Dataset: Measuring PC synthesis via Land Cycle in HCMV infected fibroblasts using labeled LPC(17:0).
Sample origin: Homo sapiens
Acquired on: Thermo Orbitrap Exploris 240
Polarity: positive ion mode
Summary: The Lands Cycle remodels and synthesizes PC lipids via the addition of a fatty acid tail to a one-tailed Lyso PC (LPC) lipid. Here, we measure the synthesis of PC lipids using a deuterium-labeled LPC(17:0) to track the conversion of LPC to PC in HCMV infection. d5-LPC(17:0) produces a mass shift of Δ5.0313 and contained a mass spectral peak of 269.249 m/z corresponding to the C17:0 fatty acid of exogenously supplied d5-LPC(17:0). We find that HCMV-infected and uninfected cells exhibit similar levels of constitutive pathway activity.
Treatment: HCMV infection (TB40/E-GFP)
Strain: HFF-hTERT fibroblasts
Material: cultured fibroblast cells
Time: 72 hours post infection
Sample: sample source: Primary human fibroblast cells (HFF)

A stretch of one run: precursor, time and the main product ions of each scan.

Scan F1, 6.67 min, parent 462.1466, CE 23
63.8011=100%; 82.4699=97%; 236.0832=95%; 59.9939=90%; 446.5053=88%; 54.6229=87%; 62.6393=83%

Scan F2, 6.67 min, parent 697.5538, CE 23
184.0733=100%; 518.4933=31%; 264.2686=24%; 185.0769=14%; 536.5038=7%; 520.5082=7%; 506.4925=5%; 272.2587=3%; 295.1037=2%; 221.0846=2%

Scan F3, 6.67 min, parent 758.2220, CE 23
299.0617=100%; 184.0733=84%; 429.0889=68%; 503.1075=62%; 281.0510=45%; 355.0702=45%; 415.0372=44%; 698.4768=40%; 359.0279=38%; 574.4840=30%

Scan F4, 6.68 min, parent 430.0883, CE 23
360.0287=100%; 430.0892=67%; 359.0285=32%; 342.0180=21%; 73.0468=11%; 91.0573=10%; 167.0554=7%; 149.0448=6%; 341.0177=6%; 361.0262=6%

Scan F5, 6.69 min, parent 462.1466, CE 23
108.2829=100%; 62.7128=92%; 74.0520=88%; 134.4236=88%; 50.3871=88%; 237.5797=85%; 102.8151=81%; 50.4363=80%; 82.2155=76%

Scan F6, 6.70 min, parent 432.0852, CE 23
362.0261=100%; 432.0868=87%; 361.0260=42%; 344.0154=25%; 360.0287=24%; 343.0150=12%; 73.0468=11%; 91.0573=11%; 167.0554=6%; 149.0448=6%

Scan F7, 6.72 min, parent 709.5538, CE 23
184.0732=100%; 709.5535=23%

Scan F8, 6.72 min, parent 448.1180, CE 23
362.0262=100%; 361.0259=52%; 432.0865=45%; 344.0155=30%; 360.0288=28%; 73.0468=14%; 91.0573=14%; 343.0154=14%; 149.0449=8%; 167.0552=6%

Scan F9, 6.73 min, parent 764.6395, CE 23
764.6395=100%; 500.3943=5%; 184.0733=2%; 705.4460=2%; 579.5259=2%; 581.4534=2%; 623.4996=1%; 482.3844=1%

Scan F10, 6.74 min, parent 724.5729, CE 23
184.0732=100%; 724.5724=25%; 185.0769=14%; 666.4824=9%; 542.4905=3%

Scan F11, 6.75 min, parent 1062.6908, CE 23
1062.6910=100%

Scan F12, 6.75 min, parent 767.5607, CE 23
582.5499=100%; 184.0733=9%; 583.5526=4%; 338.2689=2%; 626.5201=1%; 330.3062=1%

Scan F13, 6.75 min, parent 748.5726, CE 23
184.0732=100%; 563.5027=51%; 748.5728=23%; 185.0769=12%; 564.5079=3%; 385.2733=1%; 327.2901=1%

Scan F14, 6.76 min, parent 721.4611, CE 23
184.0732=100%; 369.3514=21%; 185.0769=12%; 186.0777=8%; 353.1165=8%; 309.1267=6%; 160.0427=4%; 721.4608=3%; 161.1323=1%; 147.1169=1%

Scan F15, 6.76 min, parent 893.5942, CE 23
616.5388=100%; 633.5691=100%; 725.5614=58%; 184.0733=51%; 346.3374=44%; 283.0195=40%; 351.9913=36%; 176.8565=35%; 771.5366=31%; 274.8562=31%

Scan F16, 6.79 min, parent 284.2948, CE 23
284.2946=100%

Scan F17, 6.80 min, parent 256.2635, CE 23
256.2632=100%; 256.1865=1%

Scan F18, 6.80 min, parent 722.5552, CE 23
722.5538=100%; 184.0732=51%; 185.0771=1%; 370.3547=1%; 186.0781=1%; 520.5129=1%

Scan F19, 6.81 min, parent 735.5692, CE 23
184.0732=100%; 735.5690=21%

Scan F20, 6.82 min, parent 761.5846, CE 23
184.0732=100%; 761.5851=24%; 577.5189=13%; 576.5070=1%; 185.0772=1%

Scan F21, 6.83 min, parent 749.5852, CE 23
184.0731=100%; 749.5850=22%; 564.5066=3%; 185.0768=2%

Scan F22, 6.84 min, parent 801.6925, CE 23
184.0733=100%; 207.9983=45%; 616.5383=45%; 714.4443=23%; 682.5631=22%; 520.5104=18%; 594.5517=11%; 769.5884=10%; 617.5384=9%; 264.2696=9%

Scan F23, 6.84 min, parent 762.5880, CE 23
577.5186=100%; 184.0733=54%; 762.5870=12%; 578.5222=7%; 185.0768=7%; 621.4823=2%; 251.2370=1%; 338.2691=1%

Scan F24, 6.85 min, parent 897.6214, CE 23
283.0188=100%; 637.5162=48%; 615.5344=19%; 638.5199=3%; 655.5261=3%; 327.2887=2%; 286.9896=1%; 616.5381=1%

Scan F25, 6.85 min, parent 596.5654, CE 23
596.5656=100%; 265.2525=2%; 95.0855=1%; 253.2523=1%; 97.1012=1%; 83.0855=1%; 81.0699=1%; 71.0854=1%; 123.1169=1%; 109.1012=1%

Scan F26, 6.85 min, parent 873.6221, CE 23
283.0189=100%; 591.5342=22%; 613.5160=9%; 592.5385=2%; 631.5271=2%; 284.0223=1%

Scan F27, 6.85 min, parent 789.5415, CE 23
207.9981=100%; 789.5384=34%; 604.5355=25%; 582.5499=23%; 702.5089=9%; 184.0733=6%; 120.9660=3%; 603.5323=1%; 582.4935=1%

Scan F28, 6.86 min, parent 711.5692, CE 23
184.0732=100%; 711.5657=36%

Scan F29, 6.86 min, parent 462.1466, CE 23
54.3106=100%; 85.1978=83%; 187.6264=83%; 71.4623=78%; 203.8180=78%; 227.6390=75%; 155.2968=74%; 54.9645=72%; 89.5250=67%; 442.5175=65%

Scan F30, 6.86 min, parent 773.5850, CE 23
184.0733=100%; 773.5839=20%; 589.5185=7%; 714.5109=2%; 185.0768=1%

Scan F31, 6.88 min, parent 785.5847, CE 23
184.0733=100%; 207.9981=59%; 785.5854=18%; 578.5228=14%; 600.5039=8%; 698.4819=7%; 209.0017=5%; 601.5156=3%; 725.5563=2%; 726.4958=2%

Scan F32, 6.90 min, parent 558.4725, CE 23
397.3312=100%; 558.4664=66%; 202.0890=35%; 369.2997=32%; 139.0495=18%; 158.0510=17%

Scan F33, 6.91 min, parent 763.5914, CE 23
578.5222=100%; 184.0732=46%; 763.5891=10%; 185.0770=9%; 577.5188=9%; 579.5253=5%; 186.0775=4%; 328.2932=1%; 622.4900=1%; 339.2724=1%

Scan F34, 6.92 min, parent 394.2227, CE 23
202.0657=100%; 53.9318=51%; 56.0427=46%; 276.7957=45%; 184.0200=44%; 84.9267=42%; 226.8566=41%; 92.8705=40%

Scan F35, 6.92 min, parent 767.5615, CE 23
582.5499=100%; 708.4653=23%; 584.4730=15%; 184.0733=10%; 146.9816=4%; 583.5533=4%; 583.4680=3%; 332.3206=2%; 86.0964=2%; 562.4913=2%

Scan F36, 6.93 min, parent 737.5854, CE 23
184.0733=100%; 737.5842=27%; 185.0770=6%; 186.0776=2%

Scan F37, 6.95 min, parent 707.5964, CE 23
184.0732=100%; 185.0770=17%; 566.5188=3%; 186.0779=2%; 583.4695=2%

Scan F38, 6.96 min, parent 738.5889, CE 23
184.0731=100%; 738.5878=26%; 185.0768=15%; 597.4863=2%

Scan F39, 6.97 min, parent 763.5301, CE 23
578.5222=100%; 184.0732=56%; 185.0769=12%; 577.5184=9%; 623.5023=5%; 186.0774=4%; 622.4911=3%; 579.5260=3%; 327.2898=1%

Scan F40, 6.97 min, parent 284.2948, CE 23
284.2946=100%

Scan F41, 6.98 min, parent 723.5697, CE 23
184.0732=100%; 723.5690=22%

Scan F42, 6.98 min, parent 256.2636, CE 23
256.2633=100%

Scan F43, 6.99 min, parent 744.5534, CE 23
184.0732=100%; 744.5530=20%

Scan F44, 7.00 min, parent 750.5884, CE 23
184.0731=100%; 750.5876=24%; 185.0768=14%

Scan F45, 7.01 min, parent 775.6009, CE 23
184.0732=100%; 775.6007=22%; 591.5343=21%; 635.5027=8%; 590.5216=3%; 634.4883=2%; 185.0769=2%; 732.4645=2%; 207.9982=1%; 716.4650=1%

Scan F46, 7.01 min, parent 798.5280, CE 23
184.0732=100%; 207.9981=16%; 592.5378=3%; 614.5209=3%; 658.4888=3%; 615.5325=2%; 756.4646=2%; 712.4958=1%; 185.0769=1%; 209.0024=1%

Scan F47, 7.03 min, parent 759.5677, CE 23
184.0732=100%; 759.5681=78%; 700.4930=38%; 576.5005=22%; 185.0769=13%; 146.9817=8%; 554.5184=5%; 86.0964=5%; 299.0619=4%; 430.0888=3%

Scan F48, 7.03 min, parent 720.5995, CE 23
184.0731=100%; 185.0769=14%; 186.0775=9%; 579.5326=1%; 187.0805=1%

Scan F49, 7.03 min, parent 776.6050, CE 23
591.5342=100%; 184.0732=60%; 635.5025=25%; 776.6031=16%; 185.0769=7%; 592.5378=7%; 636.5078=3%; 265.2523=1%; 352.2844=1%; 339.2893=1%

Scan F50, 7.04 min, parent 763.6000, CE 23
184.0732=100%; 763.6010=24%; 578.5226=10%; 185.0771=2%; 577.5184=1%

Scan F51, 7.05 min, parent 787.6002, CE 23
184.0732=100%; 787.6019=22%; 603.5339=6%; 185.0771=1%

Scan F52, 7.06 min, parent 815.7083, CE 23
630.5522=100%; 184.0732=55%; 696.5781=36%; 207.9982=30%; 534.5242=25%; 633.4856=16%; 728.4633=14%; 770.5021=13%; 757.4781=13%; 516.5141=12%

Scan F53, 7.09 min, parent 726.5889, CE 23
184.0732=100%; 726.5880=31%; 185.0768=14%; 602.5168=2%; 667.4819=1%

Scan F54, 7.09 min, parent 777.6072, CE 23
592.5378=100%; 184.0733=38%; 591.5343=11%; 777.6063=10%; 636.5071=9%; 185.0771=8%; 186.0773=3%; 593.5409=3%; 637.5167=3%

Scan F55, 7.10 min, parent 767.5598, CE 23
582.5497=100%; 184.0732=18%; 185.0768=5%; 186.0777=5%; 708.4651=4%; 626.5154=4%; 584.4728=3%; 583.5521=3%; 338.2689=2%; 332.3200=2%

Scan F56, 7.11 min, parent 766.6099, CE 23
184.0732=100%; 185.0769=31%; 766.6102=30%; 186.0776=24%; 625.5107=17%; 582.5500=17%; 707.4623=13%; 583.4695=9%; 581.5425=6%; 187.0809=3%

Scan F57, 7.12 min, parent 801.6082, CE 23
184.0732=100%; 801.6128=21%; 185.0769=20%; 616.5372=8%; 186.0777=7%; 742.4819=3%; 617.5486=3%; 207.9984=2%; 86.0963=1%

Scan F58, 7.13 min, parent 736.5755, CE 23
184.0731=100%; 736.5729=19%; 185.0768=2%; 186.0778=1%

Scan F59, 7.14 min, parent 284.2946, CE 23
284.2946=100%

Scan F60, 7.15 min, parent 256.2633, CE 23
256.2632=100%

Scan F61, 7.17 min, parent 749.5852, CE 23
184.0731=100%; 749.5843=23%; 185.0768=2%

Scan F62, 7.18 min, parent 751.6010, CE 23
184.0732=100%; 185.0769=13%; 611.5027=5%

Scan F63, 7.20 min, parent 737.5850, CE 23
184.0732=100%; 737.5847=22%

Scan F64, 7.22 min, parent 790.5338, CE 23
649.5183=100%; 605.5495=80%; 184.0733=50%; 185.0769=6%; 650.5208=5%; 606.5527=4%; 207.9981=3%; 339.2898=3%; 731.4866=3%; 790.5446=2%

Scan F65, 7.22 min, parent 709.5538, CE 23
568.5342=100%; 585.4848=7%; 146.9818=4%; 569.5386=3%; 563.5028=2%; 184.0732=1%

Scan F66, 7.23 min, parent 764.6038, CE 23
184.0731=100%; 764.6033=25%; 185.0768=14%

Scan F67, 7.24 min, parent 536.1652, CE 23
299.0615=100%; 415.0364=46%; 503.1069=37%; 281.0508=28%; 359.0282=14%; 167.0553=11%; 149.0447=9%; 239.0947=7%; 519.1382=7%; 223.0635=6%

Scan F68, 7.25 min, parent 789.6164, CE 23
605.5497=100%; 184.0732=81%; 649.5182=51%; 185.0769=9%; 606.5540=4%; 731.4858=3%; 650.5211=2%; 207.9980=2%; 265.2525=2%; 339.2891=1%

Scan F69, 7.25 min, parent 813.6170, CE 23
184.0731=100%; 813.6176=23%; 207.9980=10%; 629.5491=3%; 606.5522=2%; 770.4813=2%; 628.5362=2%; 672.5045=2%; 726.5085=1%; 185.0769=1%

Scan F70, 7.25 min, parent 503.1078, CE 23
299.0617=100%; 415.0367=73%; 167.0554=29%; 149.0448=27%; 281.0510=25%; 359.0286=24%; 503.1073=18%; 344.9766=13%; 239.0949=11%; 221.0844=8%

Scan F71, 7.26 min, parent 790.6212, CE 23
605.5499=100%; 184.0732=87%; 649.5182=38%; 790.6229=18%; 185.0769=11%; 606.5530=5%; 650.5226=3%; 731.4866=3%; 207.9981=2%; 265.2527=2%

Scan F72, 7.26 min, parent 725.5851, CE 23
184.0731=100%; 725.5842=24%; 164.0083=2%; 683.4618=2%; 585.4852=2%; 666.4833=1%

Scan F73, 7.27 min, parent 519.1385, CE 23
299.0616=100%; 415.0365=43%; 281.0508=26%; 167.0554=18%; 149.0448=17%; 359.0284=15%; 344.9765=11%; 239.0947=7%; 223.0635=6%; 73.0468=5%

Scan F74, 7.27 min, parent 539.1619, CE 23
506.1056=100%; 301.0589=84%; 300.0622=79%; 418.0341=76%; 302.0594=70%; 299.0616=49%; 417.0347=26%; 282.0515=20%; 522.1368=20%; 283.0471=19%

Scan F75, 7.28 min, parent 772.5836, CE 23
184.0731=100%; 772.5837=25%; 714.5089=2%; 590.5159=2%; 185.0770=1%; 713.5016=1%; 631.5541=1%

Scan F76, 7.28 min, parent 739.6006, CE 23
184.0732=100%; 739.5958=34%; 185.0769=6%; 680.4991=4%; 186.0776=3%; 86.0964=1%

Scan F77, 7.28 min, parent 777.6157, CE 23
184.0732=100%; 777.6155=24%; 592.5379=6%; 185.0771=2%

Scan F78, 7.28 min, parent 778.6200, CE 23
184.0731=100%; 778.6194=26%; 185.0769=12%; 637.5187=4%; 593.5415=3%

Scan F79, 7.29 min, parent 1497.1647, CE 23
184.0732=100%; 751.5999=59%; 746.5688=51%; 1497.1621=47%; 768.5500=7%; 747.5722=5%; 769.5536=4%; 752.6016=4%; 198.0887=2%; 760.5825=2%

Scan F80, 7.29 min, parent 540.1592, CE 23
301.0587=100%; 507.1030=84%; 311.2945=78%; 256.2638=66%; 419.0332=54%; 302.0589=44%; 300.0638=33%; 303.0555=29%; 418.0359=29%

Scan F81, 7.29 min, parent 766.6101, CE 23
625.5184=100%; 184.0733=41%; 339.2894=15%; 185.0769=10%; 766.6175=8%; 186.0776=7%; 626.5219=7%; 582.5509=2%; 203.1795=2%; 707.4580=2%

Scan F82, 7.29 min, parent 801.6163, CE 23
184.0732=100%; 801.6158=24%; 185.0772=1%; 616.5363=1%; 86.0964=1%

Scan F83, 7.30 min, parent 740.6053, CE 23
184.0731=100%; 740.6040=31%; 185.0769=14%; 599.5021=8%; 682.5139=7%; 681.4978=3%; 616.5313=3%; 146.9818=2%; 186.0776=2%; 86.0964=1%

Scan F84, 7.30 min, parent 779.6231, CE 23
184.0732=100%; 779.6222=30%; 185.0769=22%; 638.5226=9%; 186.0776=9%; 721.4773=3%; 597.4842=2%; 594.5485=2%; 86.0964=1%

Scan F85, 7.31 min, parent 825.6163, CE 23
184.0732=100%; 825.6166=29%

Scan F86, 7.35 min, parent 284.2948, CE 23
284.2947=100%

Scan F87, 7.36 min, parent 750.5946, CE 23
184.0732=100%; 750.5909=9%; 185.0769=1%

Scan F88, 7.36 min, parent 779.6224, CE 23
184.0732=100%; 639.5264=32%; 185.0769=26%; 186.0776=19%; 721.4770=16%; 597.4851=10%; 596.5655=4%; 638.5238=3%; 86.0963=3%; 779.6218=2%

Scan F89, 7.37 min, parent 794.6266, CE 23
735.4932=100%; 184.0733=70%; 611.5004=65%; 146.9817=21%; 86.0964=11%; 589.5194=11%; 736.4974=5%; 612.5028=3%; 653.5416=3%; 609.5685=1%

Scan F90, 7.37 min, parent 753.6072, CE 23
615.5254=100%; 697.4771=83%; 184.0732=54%; 573.4847=43%; 146.9817=23%; 614.5228=13%; 551.5034=11%; 86.0964=11%; 328.2930=10%; 613.5173=7%

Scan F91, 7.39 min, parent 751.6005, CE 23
184.0732=100%; 751.6005=25%

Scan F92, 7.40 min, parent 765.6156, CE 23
184.0731=100%; 765.6157=28%; 185.0769=1%

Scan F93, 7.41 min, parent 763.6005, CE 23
184.0731=100%; 763.5991=23%; 185.0768=5%; 186.0776=3%; 578.5215=2%

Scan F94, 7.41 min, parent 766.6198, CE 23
184.0731=100%; 766.6194=28%; 185.0769=12%; 625.5178=1%

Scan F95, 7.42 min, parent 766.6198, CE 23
184.0732=100%; 185.0769=28%; 186.0777=20%; 627.5339=9%; 709.4774=5%; 585.4855=3%; 187.0812=2%; 583.5543=2%; 86.0964=2%; 146.9817=1%

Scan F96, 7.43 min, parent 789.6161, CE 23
184.0731=100%; 789.6155=25%

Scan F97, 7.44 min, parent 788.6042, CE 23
184.0732=100%; 788.6026=54%; 729.5285=30%; 605.5355=16%; 146.9818=6%; 86.0964=4%; 604.5320=3%; 583.5538=3%; 728.5247=3%; 603.5345=2%

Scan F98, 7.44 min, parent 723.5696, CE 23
582.5499=100%; 361.2736=4%; 583.5536=3%; 599.5003=2%; 184.0734=1%; 364.2611=1%

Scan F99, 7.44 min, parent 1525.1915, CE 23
184.0731=100%; 765.6158=55%; 760.5846=54%; 1525.1936=51%; 761.5888=5%; 766.6197=4%; 774.6003=2%; 779.6314=2%; 198.0890=2%; 185.0771=1%

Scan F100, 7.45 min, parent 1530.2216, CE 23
765.6157=100%; 184.0732=87%; 1530.2246=47%; 766.6193=7%; 779.6317=4%; 764.6088=2%; 787.5986=2%; 198.0890=2%; 185.0771=1%; 788.6038=1%
